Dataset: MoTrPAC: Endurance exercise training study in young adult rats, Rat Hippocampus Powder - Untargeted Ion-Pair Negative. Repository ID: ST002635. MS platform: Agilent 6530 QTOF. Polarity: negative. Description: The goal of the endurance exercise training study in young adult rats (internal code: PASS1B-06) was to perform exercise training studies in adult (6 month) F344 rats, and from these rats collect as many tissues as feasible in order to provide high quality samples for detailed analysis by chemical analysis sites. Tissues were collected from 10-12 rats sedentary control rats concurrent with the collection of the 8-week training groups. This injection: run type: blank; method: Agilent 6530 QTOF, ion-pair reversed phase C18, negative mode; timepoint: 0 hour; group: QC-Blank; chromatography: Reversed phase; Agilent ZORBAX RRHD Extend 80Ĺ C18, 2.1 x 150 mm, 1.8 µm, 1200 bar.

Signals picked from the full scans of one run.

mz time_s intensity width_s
514.958 383 8.5e2 30
512.927 383 8.4e2 10
612.893 383 8.3e2 11
906.920 383 8.1e2 22
400.977 383 7.1e2 13
620.942 383 6.9e2 17
532.915 383 6.8e2 9
596.854 383 6.6e2 7
617.925 383 5.9e2 13
542.956 383 5.8e2 8
464.988 384 1.7e3 50
558.942 384 1.4e3 6
638.966 384 1.2e3 12
824.917 384 1.1e3 44
674.940 384 1.0e3 39
574.947 384 1.0e3 12
560.943 384 1.0e3 21
846.933 384 8.7e2 28
541.974 384 6.9e2 20
619.912 384 6.0e2 16
448.997 384 5.7e2 13
742.912 385 1.4e3 38
606.970 385 1.3e3 21
634.912 385 1.1e3 10
712.877 385 7.5e2 13
632.955 385 7.4e2 7
614.913 385 7.3e2 5
588.886 385 6.3e2 13
398.950 385 5.6e2 7
646.962 386 1.3e3 18
590.999 386 1.0e3 7
497.000 386 7.5e2 24
1062.020 386 7.4e2 32
834.827 386 7.0e2 12
568.975 386 6.9e2 6
500.954 386 6.4e2 9
882.899 386 5.9e2 7
826.894 386 5.9e2 8
665.967 386 5.8e2 9
764.935 387 1.1e3 30
804.950 387 9.7e2 23
334.977 387 9.7e2 22
316.981 387 8.7e2 14
678.862 387 8.6e2 9
864.936 387 8.1e2 11
720.873 387 8.0e2 11
862.881 387 6.1e2 11
398.981 388 1.4e3 21
554.881 388 1.3e3 26
818.893 388 8.5e2 21
858.906 388 6.6e2 7
558.954 389 1.7e3 40
564.968 389 1.5e3 15
456.995 389 1.3e3 101
724.941 389 1.2e3 7
762.963 389 1.1e3 18
520.963 389 1.1e3 9
632.872 389 7.6e2 11
836.864 389 6.0e2 11
114.935 389 5.7e2 5
616.955 390 1.5e3 13
620.909 390 1.2e3 19
538.998 390 9.5e2 15
766.921 390 8.2e2 8
631.025 390 8.1e2 24
601.959 390 6.6e2 17
794.884 390 6.6e2 14
717.002 390 6.3e2 19
964.913 390 6.3e2 9
524.969 391 1.7e3 26
658.942 391 1.6e3 12
588.979 391 1.5e3 42
660.912 391 1.3e3 19
642.932 391 1.2e3 9
550.887 391 7.0e2 14
646.969 392 1.3e3 7
684.940 392 1.1e3 5
654.895 392 8.4e2 10
554.918 392 8.3e2 8
784.913 392 7.8e2 14
570.913 392 7.2e2 5
744.987 392 6.6e2 32
900.892 392 5.4e2 7
716.922 393 1.3e3 15
608.959 393 1.2e3 22
838.859 393 7.5e2 9
888.934 393 7.0e2 28
576.934 394 1.6e3 38
424.001 394 1.3e3 17
870.956 394 1.3e3 27
534.923 394 1.2e3 10
622.921 394 1.2e3 15
490.990 394 1.1e3 9
778.880 394 9.8e2 10
612.905 394 7.5e2 7
519.953 394 7.3e2 10
592.944 395 1.3e3 21
572.988 395 1.1e3 35
467.023 395 8.6e2 29
602.871 395 8.1e2 10
846.940 395 7.9e2 28
738.894 395 7.3e2 7
659.940 395 7.1e2 13
552.882 395 7.1e2 13
627.015 395 5.4e2 13
474.967 396 1.5e3 47
782.927 396 1.3e3 25
656.959 396 1.2e3 18
806.932 396 9.9e2 19
675.020 396 8.8e2 9
128.949 396 8.4e2 8
898.908 396 7.4e2 7
316.977 396 6.7e2 6
400.975 396 6.5e2 7
754.872 397 7.4e2 6
526.955 397 6.0e2 9
707.955 397 5.8e2 8
557.973 397 5.4e2 14
536.913 398 1.4e3 49
542.934 398 1.1e3 12
581.988 398 1.1e3 21
610.911 398 9.7e2 19
798.934 398 7.3e2 15
723.951 398 7.2e2 12
586.940 398 6.0e2 8
1155.976 399 1.6e3 10
634.922 399 1.5e3 9
648.970 399 1.3e3 24
740.930 399 1.1e3 15
840.920 399 9.9e2 21
594.931 399 8.4e2 13
766.928 399 8.2e2 7
538.931 399 7.9e2 6
784.895 399 7.3e2 12
398.951 399 6.9e2 7
808.925 399 6.7e2 9
710.878 399 6.3e2 11
621.003 399 6.1e2 13
532.918 399 6.0e2 13
724.943 400 1.2e3 20
642.945 400 1.1e3 9
584.929 400 8.5e2 9
910.971 400 7.5e2 16
711.995 400 6.8e2 11
499.986 401 1.3e3 46
656.954 401 1.2e3 21
118.926 401 8.5e2 23
822.921 401 8.2e2 25
661.912 401 7.2e2 12
730.949 401 7.2e2 16
223.020 401 6.6e2 20
648.851 401 6.4e2 10
494.931 402 1.4e3 38
620.914 402 1.1e3 15
543.007 402 8.9e2 23
590.954 402 8.2e2 10
596.958 402 7.4e2 13
644.987 402 6.7e2 5
900.895 402 5.9e2 6
670.008 402 5.7e2 23
305.023 403 1.3e3 45
684.928 403 1.0e3 8
699.942 403 7.0e2 6
681.964 403 6.0e2 21
547.995 403 5.7e2 9
706.945 404 1.4e3 6
675.028 404 6.6e2 5
700.926 405 1.7e3 51
660.911 405 1.1e3 11
614.919 405 1.0e3 9
632.953 405 9.5e2 11
864.926 405 8.9e2 31
830.937 405 8.4e2 10
408.983 405 8.1e2 24
652.914 405 8.1e2 7
800.909 405 7.9e2 15
888.927 405 6.0e2 10
663.989 405 5.9e2 17
876.888 405 5.8e2 8
646.963 406 1.3e3 68
638.954 406 1.1e3 11
630.970 406 9.6e2 6
762.953 406 8.4e2 7
654.888 406 7.5e2 9
477.146 406 7.2e2 8
502.897 406 7.1e2 26
948.910 406 5.7e2 12
710.857 406 5.4e2 12
658.936 407 1.7e3 7
592.944 407 1.2e3 64
517.957 407 1.0e3 45
708.934 407 9.5e2 20
116.972 407 9.2e2 9
458.966 407 9.0e2 23
744.891 407 7.4e2 10
578.930 407 7.2e2 20
532.975 407 7.2e2 32
780.947 407 6.5e2 7
491.159 407 6.3e2 5
794.973 407 6.3e2 13
